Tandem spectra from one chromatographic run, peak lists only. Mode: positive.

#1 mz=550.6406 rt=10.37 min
548.670 = 11, 548.574 = 10, 530.340 = 15, 510.993 = 10, 497.837 = 10, 484.977 = 18, 482.231 = 19, 479.308 = 10, 417.064 = 11, 353.922 = 10, 318.991 = 11, 309.101 = 15, 299.227 = 15, 298.348 = 100, 284.282 = 10, 264.270 = 14, 237.114 = 10, 226.950 = 23, 211.045 = 12, 207.050 = 50, 158.957 = 10, 131.057 = 12

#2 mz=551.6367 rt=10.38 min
551.634 = 100, 536.558 = 5, 536.381 = 3, 530.968 = 6, 511.253 = 4, 508.935 = 4, 486.987 = 6, 473.368 = 3, 468.977 = 3, 438.952 = 4, 392.239 = 6, 344.208 = 4, 299.351 = 6, 298.975 = 4, 298.350 = 26, 298.315 = 5, 296.338 = 12, 265.270 = 4, 264.262 = 4, 217.081 = 3, 216.921 = 3, 174.941 = 3

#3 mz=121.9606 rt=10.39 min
122.097 = 26, 121.967 = 100, 121.049 = 7, 120.969 = 6

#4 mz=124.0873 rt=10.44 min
124.087 = 100, 84.062 = 1

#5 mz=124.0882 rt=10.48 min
124.087 = 100, 84.055 = 1

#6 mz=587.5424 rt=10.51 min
587.548 = 100, 585.560 = 9, 584.578 = 4, 571.493 = 6, 569.984 = 5, 549.239 = 5, 522.835 = 5, 502.990 = 6, 432.381 = 4, 387.982 = 7, 386.981 = 5, 383.993 = 5, 352.902 = 4, 299.137 = 7, 244.930 = 5, 222.977 = 5, 219.991 = 4, 216.921 = 8, 192.988 = 6, 180.031 = 4, 158.965 = 11, 90.978 = 11

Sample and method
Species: Homo sapiens
Acquired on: impact
Sample: method: C18 reverse phase, ESI positive, Maxis Impact HD; clinical group: healthy; extract: ethanol-water (9:1); time: day 18; material: feces
Study: Malawi Legume Study
MassIVE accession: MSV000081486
